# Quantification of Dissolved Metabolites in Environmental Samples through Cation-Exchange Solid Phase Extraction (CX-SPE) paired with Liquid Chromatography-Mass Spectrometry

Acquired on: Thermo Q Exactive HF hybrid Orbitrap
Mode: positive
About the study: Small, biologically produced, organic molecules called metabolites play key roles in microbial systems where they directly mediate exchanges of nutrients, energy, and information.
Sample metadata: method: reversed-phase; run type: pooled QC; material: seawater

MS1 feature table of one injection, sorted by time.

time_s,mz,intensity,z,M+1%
38,200.027,6.1e5,-,-
38,101.053,6.0e5,-,-
38,250.991,5.6e5,-,-
38,184.986,5.5e5,-,-
38,345.086,5.4e5,-,-
38,223.929,4.9e5,-,-
38,141.983,4.6e5,-,-
38,116.071,3.7e5,-,-
38,165.985,6.2e5,-,-
38,270.964,6.1e5,-,-
38,230.898,5.8e5,-,-
38,237.953,5.4e5,-,-
38,243.019,4.0e5,-,-
38,213.983,3.9e5,-,-
38,115.958,3.8e5,-,-
38,185.115,3.6e5,-,-
38,128.951,3.5e5,-,-
38,125.003,3.2e5,-,-
39,200.962,5.6e5,-,-
39,157.939,5.1e5,-,-
39,286.931,3.4e5,-,-
39,324.928,3.3e5,-,-
39,326.924,3.3e5,-,-
39,348.843,2.7e5,-,-
39,292.881,2.6e5,-,-
39,296.933,2.4e5,-,-
39,306.862,1.9e5,-,-
39,352.836,1.7e5,-,-
39,217.894,6.3e5,-,-
39,174.871,6.1e5,-,-
39,372.834,5.9e5,-,-
39,176.868,5.3e5,-,-
39,158.938,4.3e5,-,-
39,312.879,4.0e5,-,-
39,248.807,3.9e5,-,-
39,173.916,3.9e5,-,-
39,159.936,3.5e5,-,-
39,350.840,3.5e5,-,-
39,310.760,3.0e5,-,-
39,374.831,2.9e5,-,-
39,344.839,2.8e5,-,-
39,311.817,2.7e5,-,-
39,214.943,2.7e5,-,-
39,291.831,2.3e5,-,-
39,290.928,2.3e5,-,-
39,346.836,2.2e5,-,-
39,178.865,2.2e5,-,-
39,284.884,1.7e5,-,-
39,364.725,1.6e5,-,-
39,382.800,1.5e5,-,-
39,398.832,1.4e5,-,-
39,546.711,1.4e5,-,-
39,458.760,1.2e5,-,-
39,282.835,1.0e5,-,-
39,408.703,6.3e5,-,-
39,275.853,6.3e5,-,-
39,348.747,5.3e5,-,-
39,273.856,5.1e5,-,-
39,236.824,4.7e5,-,-
39,250.804,4.6e5,-,-
39,412.697,4.3e5,-,-
39,308.763,4.2e5,-,-
39,354.738,4.2e5,-,-
39,314.875,4.2e5,-,-
39,296.779,3.9e5,-,-
39,468.658,3.8e5,-,-
39,430.793,3.6e5,-,-
39,192.845,3.5e5,-,-
39,231.875,3.5e5,-,-
39,466.661,3.5e5,-,-
39,277.850,3.4e5,-,-
39,306.766,2.7e5,-,-
39,334.726,2.5e5,-,-
39,406.705,2.5e5,-,-
39,462.753,2.5e5,-,-
39,460.757,2.4e5,-,-
39,340.874,2.4e5,-,-
39,528.614,2.4e5,-,-
39,524.620,2.3e5,-,-
39,368.719,2.3e5,-,-
39,286.880,2.3e5,-,-
39,432.790,2.3e5,-,-
39,426.677,2.3e5,-,-
39,428.796,2.2e5,-,-
39,404.794,2.1e5,-,-
39,402.798,2.0e5,-,-
39,274.770,2.0e5,-,-
39,424.681,2.0e5,-,-
39,392.685,1.9e5,-,-
39,488.752,1.8e5,-,-
39,390.688,1.7e5,-,-
39,464.664,1.7e5,-,-
39,276.767,1.6e5,-,-
39,238.821,1.5e5,-,-
39,186.897,1.5e5,-,-
39,288.876,1.5e5,-,-
39,194.878,1.4e5,-,-
39,464.750,1.1e5,-,-
40,410.700,6.2e5,-,-
40,376.732,6.0e5,-,-
40,434.691,6.0e5,-,-
40,490.653,5.7e5,-,-
40,488.656,5.3e5,-,-
40,318.774,5.2e5,-,-
40,272.795,5.2e5,-,-
40,428.700,4.9e5,-,-
40,260.815,4.1e5,-,-
40,330.754,4.0e5,-,-
40,388.712,3.8e5,-,-
40,270.798,3.7e5,-,-
40,390.709,3.3e5,-,-
40,526.617,2.9e5,-,-
40,332.751,2.8e5,-,-
40,242.858,2.7e5,-,-
40,300.817,2.7e5,-,-
40,332.729,2.6e5,-,-
40,212.839,2.2e5,-,-
40,446.671,2.2e5,-,-
40,328.756,2.2e5,-,-
40,366.722,2.2e5,-,-
40,142.901,2.1e5,-,-
40,223.013,2.1e5,-,-
40,214.836,2.0e5,-,-
40,156.954,1.8e5,-,-
40,282.915,1.7e5,-,-
40,112.896,1.6e5,-,-
40,225.996,1.5e5,-,-
40,246.944,5.6e5,-,-
40,382.767,5.5e5,-,-
40,322.811,5.2e5,-,-
40,98.919,4.5e5,-,-
40,492.650,4.5e5,-,-
40,302.814,4.2e5,-,-
40,252.887,4.1e5,-,-
40,400.828,3.9e5,-,-
40,548.612,3.4e5,-,-
40,274.792,3.0e5,-,-
40,244.855,2.7e5,-,-
40,360.773,2.6e5,-,-
40,550.609,2.6e5,-,-
40,199.997,2.4e5,-,-
40,334.893,2.3e5,-,-
40,210.888,2.3e5,-,-
40,364.857,2.3e5,-,-
40,184.899,2.0e5,-,-
40,362.770,1.9e5,-,-
40,200.877,1.8e5,-,-
40,392.852,1.7e5,-,-
40,262.916,6.3e5,-,-
40,342.869,5.4e5,-,-
40,248.940,4.6e5,-,-
40,232.897,4.2e5,-,-
40,204.957,4.2e5,-,-
40,402.825,4.2e5,-,-
40,272.945,4.2e5,-,-
40,284.910,4.1e5,-,-
40,220.935,3.6e5,-,-
40,148.935,3.5e5,-,-
40,276.934,3.2e5,-,-
40,435.105,2.6e5,-,-
40,222.868,2.6e5,-,-
40,193.974,1.9e5,-,-
40,194.928,1.7e5,-,-
40,302.934,1.4e5,-,-
41,274.939,5.8e5,-,-
41,126.895,4.3e5,-,-
41,124.898,4.2e5,-,-
41,280.092,1.8e5,-,-
41,311.929,6.1e5,-,-
41,413.897,5.9e5,-,-
41,209.052,5.4e5,-,-
41,396.907,4.7e5,-,-
41,133.983,2.1e5,-,-
41,129.052,2.0e5,-,-
41,169.986,1.3e5,-,-
41,515.865,6.0e5,-,-
41,438.829,5.3e5,-,-
41,283.935,4.8e5,-,-
41,568.819,4.3e5,-,-
41,281.939,4.1e5,-,-
41,353.852,4.1e5,-,-
41,340.917,3.8e5,-,-
41,186.036,3.5e5,-,-
41,425.895,3.4e5,-,-
41,174.011,3.2e5,-,-
41,381.828,3.2e5,-,-
41,296.850,2.9e5,-,-
41,499.819,2.8e5,-,-
41,359.916,2.7e5,-,-
41,584.796,2.6e5,-,-
41,418.895,2.5e5,-,-
41,529.872,2.5e5,-,-
41,453.890,2.4e5,-,-
41,669.773,2.4e5,-,-
41,551.783,2.3e5,-,-
41,446.861,2.2e5,-,-
41,194.946,2.1e5,-,-
41,222.941,2.0e5,-,-
41,444.894,1.9e5,-,-
41,424.869,1.3e5,-,-
